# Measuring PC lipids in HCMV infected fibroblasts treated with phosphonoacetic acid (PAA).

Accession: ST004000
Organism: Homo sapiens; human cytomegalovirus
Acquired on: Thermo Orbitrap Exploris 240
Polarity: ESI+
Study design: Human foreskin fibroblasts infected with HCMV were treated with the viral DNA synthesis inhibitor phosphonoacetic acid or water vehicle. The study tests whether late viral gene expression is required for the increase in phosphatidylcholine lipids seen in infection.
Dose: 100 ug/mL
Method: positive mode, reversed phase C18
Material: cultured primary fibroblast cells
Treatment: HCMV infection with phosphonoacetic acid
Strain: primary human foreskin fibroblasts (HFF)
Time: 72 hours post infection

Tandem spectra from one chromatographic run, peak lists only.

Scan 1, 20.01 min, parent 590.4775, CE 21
mz: [102.1277, 330.8455, 371.0412, 297.6773, 102.8613, 101.9300, 179.8330]
intensity: [100, 22, 18, 17, 16, 16, 15]

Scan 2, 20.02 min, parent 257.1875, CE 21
mz: [257.1877, 195.0128, 119.1612, 66.0374]
intensity: [100, 3, 1, 1]

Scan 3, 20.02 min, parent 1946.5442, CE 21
mz: [1193.4658, 1826.6415, 343.0000, 518.3419, 1240.3416, 558.9131, 350.6320, 309.4506, 177.5415, 297.8434]
intensity: [100, 96, 93, 89, 86, 86, 85, 84, 83, 79]

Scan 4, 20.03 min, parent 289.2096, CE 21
mz: [88.1120, 184.0186, 93.9383, 238.9818, 152.1476, 136.1350, 240.0562, 144.8410]
intensity: [100, 10, 9, 8, 8, 8, 8, 8]

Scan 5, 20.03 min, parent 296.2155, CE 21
mz: [296.2155, 207.1856, 125.1073, 90.9767]
intensity: [100, 42, 22, 1]

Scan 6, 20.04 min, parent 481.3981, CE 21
mz: [363.7895, 422.8391, 381.8001, 318.7922, 283.1753, 440.8491, 407.8193, 465.3795, 319.7992, 167.9802]
intensity: [100, 67, 42, 24, 21, 9, 5, 5, 5, 4]

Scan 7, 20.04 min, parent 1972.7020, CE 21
mz: [1087.7197, 867.1072, 154.3535, 161.9659, 866.8315, 1137.2836, 171.9742, 174.9108, 279.9513, 336.5821]
intensity: [100, 99, 98, 93, 92, 90, 89, 87, 87, 86]

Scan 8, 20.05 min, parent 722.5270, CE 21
mz: [722.5267, 607.3910, 663.4529, 551.3266, 495.2650, 253.2020]
intensity: [100, 30, 28, 22, 9, 2]

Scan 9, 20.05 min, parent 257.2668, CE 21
mz: [257.2670, 195.0126, 196.0051, 125.1075, 240.1959, 80.0953, 75.0352]
intensity: [100, 3, 2, 1, 1, 1, 1]

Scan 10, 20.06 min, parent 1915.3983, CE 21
mz: [682.9466, 1725.9780, 638.5013, 455.6424, 171.4412, 1442.9115, 287.4233, 542.3547, 210.5832, 238.6622]
intensity: [100, 80, 73, 72, 71, 71, 69, 67, 65, 60]

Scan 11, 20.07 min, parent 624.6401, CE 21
mz: [88.1120, 513.2578, 569.3156, 383.8857, 144.8747, 520.5228, 424.4350]
intensity: [100, 62, 29, 23, 21, 20, 19]

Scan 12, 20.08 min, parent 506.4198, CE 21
mz: [116.1072, 480.0760, 299.8913, 332.7156]
intensity: [100, 57, 56, 53]

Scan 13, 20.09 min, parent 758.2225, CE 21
mz: [758.2210, 299.0619, 415.0369, 359.0285, 503.1073, 281.0508, 355.0699, 429.0884, 221.0840, 149.0450]
intensity: [100, 31, 16, 15, 15, 15, 13, 13, 9, 7]

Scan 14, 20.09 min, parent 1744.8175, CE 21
mz: [1034.6481, 990.7995, 802.2313, 932.9707, 184.1828, 383.0554]
intensity: [100, 89, 82, 81, 80, 71]

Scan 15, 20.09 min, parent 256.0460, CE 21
mz: [256.0461, 194.0093, 125.1073, 174.1060]
intensity: [100, 59, 12, 7]

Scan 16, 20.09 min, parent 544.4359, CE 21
mz: [227.0835, 234.2742, 440.4102]
intensity: [100, 49, 43]

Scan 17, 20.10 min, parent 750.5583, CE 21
mz: [88.1120, 750.5580]
intensity: [100, 54]

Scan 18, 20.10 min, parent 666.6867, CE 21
mz: [102.1276, 666.6877, 565.5666, 406.0682, 274.0548, 96.9509, 509.2057, 363.8717, 173.9454, 194.2090]
intensity: [100, 17, 12, 7, 6, 6, 6, 6, 6, 6]

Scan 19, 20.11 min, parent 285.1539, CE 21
mz: [285.1540, 243.1070, 159.0132, 201.0595, 116.9662, 203.0856, 241.0920, 53.9158, 116.1539, 240.2588]
intensity: [100, 75, 64, 45, 37, 36, 26, 8, 8, 8]

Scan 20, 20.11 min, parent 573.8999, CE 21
mz: [307.2046, 378.3096, 120.9512, 255.8876, 358.3409, 513.3348, 286.0151, 95.9478, 273.0540]
intensity: [100, 99, 99, 96, 95, 93, 91, 86, 85]

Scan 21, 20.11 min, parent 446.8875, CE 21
mz: [174.9374, 149.0234, 345.6990, 429.3494, 71.0983]
intensity: [100, 70, 46, 43, 42]

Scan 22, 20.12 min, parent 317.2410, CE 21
mz: [102.1278, 83.0903, 137.1484, 313.8006, 76.0327]
intensity: [100, 10, 10, 9, 9]

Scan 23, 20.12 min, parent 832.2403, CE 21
mz: [832.2396, 355.0699, 281.0514, 299.0620, 170.1903, 221.0848, 415.0362, 359.0289, 357.8616, 165.1602]
intensity: [100, 65, 17, 15, 12, 11, 9, 8, 7, 7]

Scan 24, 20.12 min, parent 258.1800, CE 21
mz: [258.1788, 196.0050, 195.1891, 248.8165, 178.1968]
intensity: [100, 6, 4, 3, 3]

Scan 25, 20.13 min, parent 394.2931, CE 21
mz: [209.1168, 150.0271, 151.0280, 385.7570, 92.9092, 87.0599, 371.7133]
intensity: [100, 78, 48, 48, 47, 47, 45]

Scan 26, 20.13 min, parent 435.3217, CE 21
mz: [435.3252, 98.0545, 282.0693, 346.0768, 69.8872]
intensity: [100, 33, 31, 27, 26]

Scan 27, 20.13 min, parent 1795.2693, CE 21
mz: [1485.7590, 316.7690, 1381.0419, 1793.2686, 1312.8423, 193.5495, 191.5948]
intensity: [100, 97, 96, 94, 91, 87, 81]

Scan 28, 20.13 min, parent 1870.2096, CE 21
mz: [564.2233, 1569.9530, 498.3126]
intensity: [100, 97, 92]

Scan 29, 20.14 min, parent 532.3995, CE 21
mz: [142.1227, 407.1613, 433.0773, 521.7590, 298.0373, 450.1581, 112.8444]
intensity: [100, 22, 20, 19, 19, 18, 17]

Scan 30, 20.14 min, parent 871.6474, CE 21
mz: [209.2014, 455.7122, 627.7109, 657.4516, 211.2359]
intensity: [100, 12, 11, 11, 10]

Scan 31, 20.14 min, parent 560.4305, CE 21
mz: [158.9641, 170.1542, 250.7514, 82.8968, 426.1812, 318.0521, 141.1789, 511.2663, 178.8927]
intensity: [100, 89, 68, 63, 61, 60, 60, 58, 57]

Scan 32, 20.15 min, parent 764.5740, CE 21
mz: [102.1276, 764.5737]
intensity: [100, 37]

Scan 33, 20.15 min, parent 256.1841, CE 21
mz: [256.1840, 194.0093, 125.1074, 88.0757]
intensity: [100, 4, 1, 1]

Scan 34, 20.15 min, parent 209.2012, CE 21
mz: [209.2010, 149.0233, 167.0338]
intensity: [100, 3, 1]

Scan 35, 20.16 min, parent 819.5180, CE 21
mz: [156.1752, 393.1338, 578.6672, 123.0705, 543.9141, 129.0078, 498.2757, 501.3487, 93.0526, 160.9189]
intensity: [100, 36, 36, 34, 34, 33, 33, 33, 33, 31]

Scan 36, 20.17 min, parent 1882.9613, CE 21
mz: [1867.5221, 1550.8578, 780.7429, 239.2699, 546.7271, 201.0700, 243.0745]
intensity: [100, 97, 94, 76, 76, 75, 70]

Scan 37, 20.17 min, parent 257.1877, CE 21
mz: [257.1876, 195.0125, 194.0089, 196.0050, 250.0635, 79.9846, 61.9804]
intensity: [100, 3, 2, 1, 1, 1, 1]

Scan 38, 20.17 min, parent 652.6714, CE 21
mz: [88.1121, 652.6718, 482.7618, 358.7734, 159.1186, 565.5648, 253.2510, 495.1687, 341.8170, 159.1104]
intensity: [100, 42, 9, 9, 8, 8, 7, 7, 7, 7]

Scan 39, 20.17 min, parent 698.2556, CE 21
mz: [698.2574, 295.1034, 221.0846, 369.1217, 239.0935, 664.5203, 476.5817, 170.1523, 102.1275, 81.8887]
intensity: [100, 33, 29, 28, 24, 23, 21, 21, 19, 18]

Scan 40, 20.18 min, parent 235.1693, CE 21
mz: [235.1690, 179.1069, 68.0697, 139.0669, 141.0793, 181.8256, 173.9456, 84.0801, 52.9325]
intensity: [100, 3, 1, 1, 1, 1, 1, 1, 1]

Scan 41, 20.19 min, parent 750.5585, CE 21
mz: [88.1120, 89.1155, 260.8598, 742.7343, 146.8680, 692.9191, 202.7650, 424.7394, 574.7175, 443.7927]
intensity: [100, 43, 28, 25, 22, 22, 21, 21, 20, 19]

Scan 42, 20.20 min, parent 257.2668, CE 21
mz: [257.2669, 195.0122, 130.9819, 196.0048, 51.0370, 57.0700, 51.0355]
intensity: [100, 1, 1, 1, 1, 1, 1]

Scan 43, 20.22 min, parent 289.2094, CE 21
mz: [88.1120, 58.0370, 162.4554, 168.2786, 118.8031, 100.4059, 63.8121, 139.7885, 135.2959]
intensity: [100, 12, 12, 12, 11, 11, 11, 11, 11]

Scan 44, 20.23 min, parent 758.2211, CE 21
mz: [758.2219, 299.0620, 359.0283, 281.0512, 415.0362, 503.1059, 355.0698, 429.0898, 149.0451, 341.0191]
intensity: [100, 27, 14, 14, 14, 13, 13, 13, 7, 6]

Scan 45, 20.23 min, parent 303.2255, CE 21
mz: [102.1277, 122.9218, 219.1250, 219.1389]
intensity: [100, 6, 5, 5]

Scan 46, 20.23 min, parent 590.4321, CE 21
mz: [102.1277, 590.4313, 291.2544, 312.2118, 230.7608, 79.0086, 570.8915, 101.9320, 426.2929, 221.2771]
intensity: [100, 29, 15, 15, 14, 14, 14, 14, 14, 13]

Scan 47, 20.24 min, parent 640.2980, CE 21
mz: [102.1277, 105.0592, 103.1312, 118.9925, 521.2955, 254.8930, 194.8329, 245.1481, 200.0500, 313.7904]
intensity: [100, 16, 15, 14, 14, 14, 14, 14, 13, 12]

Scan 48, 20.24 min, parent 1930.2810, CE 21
mz: [1265.7463, 849.6851, 1427.4434, 1441.5663, 1327.3882, 1595.5043, 277.6755]
intensity: [100, 100, 99, 96, 93, 92, 83]

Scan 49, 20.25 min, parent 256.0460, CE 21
mz: [256.0461, 194.0093, 157.0795]
intensity: [100, 63, 9]

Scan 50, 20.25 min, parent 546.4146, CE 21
mz: [156.1385, 303.1322, 106.9747, 59.9150, 146.9050, 249.2038]
intensity: [100, 34, 33, 31, 30, 30]

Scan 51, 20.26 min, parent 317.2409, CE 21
mz: [102.1277, 156.0539, 133.9240, 128.9102]
intensity: [100, 9, 8, 7]

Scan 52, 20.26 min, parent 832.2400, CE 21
mz: [832.2391, 355.0701, 239.0959, 221.0846, 299.0619, 170.1902, 415.0373, 359.0283, 281.0515, 429.0884]
intensity: [100, 51, 12, 11, 10, 9, 8, 8, 8, 8]

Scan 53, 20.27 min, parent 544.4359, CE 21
mz: [79.0011, 220.2467, 75.9894, 264.7970]
intensity: [100, 93, 89, 78]

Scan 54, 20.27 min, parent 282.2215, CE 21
mz: [282.2217, 237.0453, 57.0692, 80.8872]
intensity: [100, 4, 4, 4]

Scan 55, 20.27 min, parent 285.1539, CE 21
mz: [285.1536, 243.1071, 159.0129, 201.0602, 116.9661, 241.0914, 55.9225, 199.0452, 246.7485, 205.8077]
intensity: [100, 86, 55, 40, 37, 31, 9, 9, 8, 8]

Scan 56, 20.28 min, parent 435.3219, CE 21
mz: [435.3252, 290.1818, 428.3510, 156.9907, 162.1318, 104.9937]
intensity: [100, 26, 25, 25, 24, 22]

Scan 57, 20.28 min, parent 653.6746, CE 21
mz: [88.1120, 653.6743, 392.4597, 238.7767, 254.0682, 242.1255, 324.2918]
intensity: [100, 31, 16, 15, 15, 15, 15]

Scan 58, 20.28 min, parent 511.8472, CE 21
mz: [327.2021, 94.9297, 311.0164, 207.2620, 89.0597, 185.2230]
intensity: [100, 58, 57, 55, 53, 52]

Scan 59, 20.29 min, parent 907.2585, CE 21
mz: [907.2628, 221.0857, 494.3225, 231.8450, 397.6552, 110.1064]
intensity: [100, 21, 19, 18, 17, 16]

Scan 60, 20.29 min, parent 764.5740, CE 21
mz: [102.1277, 764.5741]
intensity: [100, 38]
